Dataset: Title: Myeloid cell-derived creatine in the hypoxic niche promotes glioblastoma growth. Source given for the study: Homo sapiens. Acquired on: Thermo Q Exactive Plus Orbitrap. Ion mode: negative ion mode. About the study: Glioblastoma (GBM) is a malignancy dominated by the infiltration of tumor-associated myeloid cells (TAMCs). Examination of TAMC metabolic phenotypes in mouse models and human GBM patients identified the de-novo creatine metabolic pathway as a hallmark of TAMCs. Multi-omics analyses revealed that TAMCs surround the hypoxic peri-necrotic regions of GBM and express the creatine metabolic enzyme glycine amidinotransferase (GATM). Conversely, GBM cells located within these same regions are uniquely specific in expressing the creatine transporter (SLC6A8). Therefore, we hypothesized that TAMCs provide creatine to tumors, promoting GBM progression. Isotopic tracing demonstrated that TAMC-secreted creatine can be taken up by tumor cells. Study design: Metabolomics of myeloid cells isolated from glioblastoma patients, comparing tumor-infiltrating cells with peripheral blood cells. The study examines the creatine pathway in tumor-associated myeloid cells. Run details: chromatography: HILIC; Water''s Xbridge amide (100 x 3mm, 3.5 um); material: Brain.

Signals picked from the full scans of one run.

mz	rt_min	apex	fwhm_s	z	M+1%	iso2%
178.9774	16.55	1.1e5	129	-	-	-
165.0265	16.55	7.3e4	47	-	-	-
238.9942	16.55	5.0e4	23	-	-	-
156.9124	16.55	4.8e4	25	-	-	-
61.0181	16.58	2.2e6	12	-	-	-
178.8400	16.58	1.3e5	25	-	-	-
135.0310	16.58	9.2e4	12	-	-	-
311.1689	16.58	7.9e4	78	-	-	-
130.0823	16.58	7.7e4	27	-	-	-
269.2485	16.58	5.2e4	20	-	-	-
130.0474	16.58	4.7e4	82	-	-	-
61.9882	16.61	1.3e6	74	-	-	-
280.9377	16.61	7.6e4	27	-	-	-
89.0016	16.61	7.5e4	102	-	-	-
175.0247	16.61	5.9e4	12	-	-	-
106.0046	16.61	5.4e4	35	-	-	-
205.0353	16.61	5.3e4	16	-	-	-
74.0247	16.64	3.1e6	22	-	-	-
112.9855	16.64	2.0e6	61	-	-	-
203.0296	16.64	9.0e4	55	-	-	-
329.9588	16.64	7.7e4	41	-	-	-
144.0453	16.64	5.5e4	29	-	-	-
187.0013	16.64	5.4e4	27	-	-	-
194.0824	16.64	4.5e4	29	-	-	-
121.0138	16.68	5.8e4	133	-	-	-
141.0557	16.68	4.7e4	10	-	-	-
96.9664	16.71	7.3e4	25	-	-	-
130.1270	16.71	4.1e4	27	-	-	-
167.0240	16.74	8.1e4	33	-	-	-
277.0330	16.74	6.5e4	41	-	-	-
133.9917	16.74	4.7e4	14	-	-	-
125.8998	16.78	1.4e5	33	-	-	-
135.0308	16.78	9.9e4	18	-	-	-
99.0086	16.78	5.1e4	20	-	-	-
98.9736	16.81	9.2e4	10	-	-	-
182.0750	16.81	7.0e4	33	-	-	-
270.9348	16.81	5.7e4	20	-	-	-
196.9841	16.81	5.2e4	18	-	-	-
176.9359	16.81	4.8e4	8	-	-	-
130.0394	16.81	4.4e4	20	-	-	-
155.0541	16.81	4.0e4	27	-	-	-
61.9882	16.84	1.3e6	43	-	-	-
170.0459	16.84	6.3e4	53	-	-	-
290.9057	16.84	5.7e4	39	-	-	-
179.0826	16.84	5.5e4	43	-	-	-
174.1076	16.87	6.2e4	20	-	-	-
69.0094	16.87	5.7e4	16	-	-	-
96.9760	16.87	5.3e4	22	-	-	-
74.0247	16.91	2.8e6	10	-	-	-
174.0075	16.91	6.6e4	10	-	-	-
192.9583	16.91	6.0e4	18	-	-	-
371.0060	16.94	5.0e4	24	-	-	-
171.1391	16.94	4.4e4	24	-	-	-
60.0199	16.97	7.3e4	35	-	-	-
74.0247	17.04	3.0e6	12	-	-	-
130.0509	17.04	2.5e5	94	-	-	-
323.1462	17.04	1.3e5	22	-	-	-
135.0308	17.04	1.1e5	31	-	-	-
242.1763	17.04	7.0e4	27	-	-	-
217.0110	17.04	5.6e4	24	-	-	-
203.0296	17.04	5.4e4	12	-	-	-
104.0352	17.07	1.8e6	12	-	-	-
119.0392	17.07	1.6e5	94	-	-	-
202.0295	17.07	1.3e5	35	-	-	-
294.0289	17.07	6.9e4	69	-	-	-
112.9992	17.07	6.3e4	35	-	-	-
211.0822	17.07	5.5e4	10	-	-	-
125.0432	17.07	5.1e4	20	-	-	-
114.9802	17.07	5.0e4	27	-	-	-
150.9915	17.07	4.9e4	20	-	-	-
136.8630	17.10	6.5e4	12	-	-	-
217.0297	17.10	5.1e4	76	-	-	-
125.9001	17.13	1.5e5	45	-	-	-
106.0046	17.13	6.9e4	55	-	-	-
310.9486	17.13	6.4e4	14	-	-	-
266.0783	17.13	6.0e4	47	-	-	-
122.9756	17.13	5.8e4	35	-	-	-
142.9961	17.13	5.4e4	35	-	-	-
232.9719	17.13	5.1e4	45	-	-	-
130.0590	17.13	4.5e4	20	-	-	-
234.9213	17.13	4.4e4	16	-	-	-
251.0590	17.13	4.4e4	31	-	-	-
158.9117	17.17	4.5e5	188	-	-	-
203.0293	17.17	6.5e4	37	-	-	-
269.2121	17.17	5.6e4	8	-	-	-
271.0409	17.20	6.9e4	39	-	-	-
133.9917	17.20	4.7e4	39	-	-	-
92.9279	17.20	3.3e4	12	-	-	-
104.0352	17.23	1.8e6	18	-	-	-
158.9701	17.23	6.0e4	27	-	-	-
138.9876	17.23	4.1e4	16	-	-	-
74.0247	17.26	2.8e6	12	-	-	-
100.0403	17.26	5.2e4	20	-	-	-
145.0142	17.26	5.0e4	10	-	-	-
119.0311	17.30	1.4e5	12	-	-	-
95.0250	17.30	7.3e4	117	-	-	-
173.1184	17.30	6.0e4	12	-	-	-
154.9281	17.30	5.3e4	14	-	-	-
97.9730	17.33	8.1e4	22	-	-	-
108.9018	17.33	5.3e4	57	-	-	-
130.1273	17.33	3.7e4	14	-	-	-
117.0687	17.33	3.5e4	33	-	-	-
193.0717	17.36	7.6e4	55	-	-	-
282.2519	17.36	6.5e4	51	-	-	-
179.0340	17.36	6.1e4	27	-	-	-
136.8630	17.36	4.8e4	22	-	-	-
219.0872	17.36	4.7e4	16	-	-	-
221.9705	17.40	4.0e4	22	-	-	-
135.0313	17.43	1.3e5	14	-	-	-
132.0916	17.43	5.8e4	45	-	-	-
218.0668	17.43	3.6e4	14	-	-	-
192.9584	17.46	5.7e4	35	-	-	-
398.1047	17.46	5.6e4	29	-	-	-
96.9438	17.46	3.5e4	16	-	-	-
89.0277	17.49	1.1e5	29	-	-	-
238.9939	17.49	8.4e4	51	-	-	-
189.0073	17.49	6.1e4	12	-	-	-
269.2485	17.49	4.7e4	43	-	-	-
96.9764	17.49	4.4e4	16	-	-	-
125.9000	17.53	1.8e5	16	-	-	-
167.0231	17.53	7.3e4	24	-	-	-
277.0329	17.53	5.0e4	55	-	-	-
330.8797	17.53	4.1e4	20	-	-	-
163.0764	17.56	8.3e4	51	-	-	-
252.9242	17.56	6.1e4	43	-	-	-
95.9801	17.56	4.2e4	14	-	-	-
96.0090	17.59	7.9e4	26	-	-	-
269.2125	17.62	6.9e4	20	-	-	-
156.0666	17.62	6.7e4	45	-	-	-
112.9992	17.62	5.0e4	25	-	-	-
112.9855	17.66	2.0e6	24	-	-	-
89.0019	17.66	7.4e4	73	-	-	-
272.8830	17.66	5.9e4	10	-	-	-
310.9484	17.66	5.3e4	37	-	-	-
74.0247	17.69	2.7e6	18	-	-	-
61.9882	17.69	1.3e6	22	-	-	-
119.0001	17.69	6.3e4	59	-	-	-
199.1703	17.69	6.0e4	25	-	-	-
182.0750	17.69	5.9e4	27	-	-	-
173.1182	17.69	5.1e4	25	-	-	-
298.9485	17.69	4.7e4	16	-	-	-
219.0452	17.69	4.3e4	8	-	-	-
189.0769	17.69	4.0e4	37	-	-	-
158.9701	17.69	3.9e4	14	-	-	-
143.1077	17.72	4.2e4	24	-	-	-
119.0303	17.76	1.3e5	22	-	-	-
304.2364	17.76	8.3e4	41	-	-	-
269.2483	17.76	5.3e4	29	-	-	-
104.0352	17.79	1.6e6	24	-	-	-
199.1339	17.79	5.6e4	10	-	-	-
203.0296	17.82	5.9e4	31	-	-	-
96.9664	17.82	4.8e4	8	-	-	-
130.0395	17.82	4.5e4	29	-	-	-
165.0119	17.85	7.3e4	33	-	-	-
282.2520	17.85	5.1e4	20	-	-	-
174.0075	17.85	4.5e4	22	-	-	-
280.9378	17.85	4.1e4	26	-	-	-
143.0210	17.89	5.3e4	18	-	-	-
118.0759	17.89	4.3e4	18	-	-	-
398.1046	17.92	7.0e4	43	-	-	-
297.2438	17.92	4.3e4	20	-	-	-
217.0298	17.92	3.9e4	24	-	-	-
147.1024	17.95	6.0e4	27	-	-	-
100.0403	17.95	3.4e4	20	-	-	-
74.0247	17.98	2.5e6	16	-	-	-
61.0202	17.98	8.2e4	31	-	-	-
156.0302	17.98	5.8e4	112	-	-	-
171.1390	17.98	5.2e4	49	-	-	-
194.0822	17.98	4.8e4	16	-	-	-
138.9876	17.98	4.3e4	27	-	-	-
156.9122	17.98	3.8e4	24	-	-	-
61.0179	18.02	2.1e6	16	-	-	-
61.9882	18.02	1.3e6	20	-	-	-
193.0717	18.02	4.9e4	16	-	-	-
180.0596	18.02	4.7e4	29	-	-	-
125.8999	18.05	1.6e5	33	-	-	-
304.2365	18.05	7.3e4	10	-	-	-
162.9823	18.05	7.2e4	47	-	-	-
154.0509	18.05	7.1e4	16	-	-	-
154.9282	18.05	5.5e4	33	-	-	-
167.0824	18.05	4.6e4	12	-	-	-
120.0350	18.05	4.4e4	20	-	-	-
320.0478	18.05	4.3e4	14	-	-	-
110.8989	18.05	4.3e4	22	-	-	-
98.9667	18.08	1.6e6	67	-	-	-
61.0203	18.08	6.8e4	14	-	-	-
149.0607	18.08	5.0e4	33	-	-	-
277.0962	18.08	4.9e4	31	-	-	-
96.9760	18.08	4.0e4	26	-	-	-
165.0269	18.11	7.9e4	35	-	-	-
238.9938	18.11	6.1e4	16	-	-	-
96.0090	18.11	5.9e4	27	-	-	-
80.9748	18.11	4.9e4	39	-	-	-
219.0453	18.11	4.5e4	12	-	-	-
213.1495	18.11	4.1e4	12	-	-	-
197.0930	18.15	7.5e4	112	-	-	-
303.0486	18.15	6.9e4	78	-	-	-
187.0013	18.15	6.8e4	73	-	-	-
251.0595	18.15	5.3e4	18	-	-	-
110.0013	18.15	5.0e4	20	-	-	-
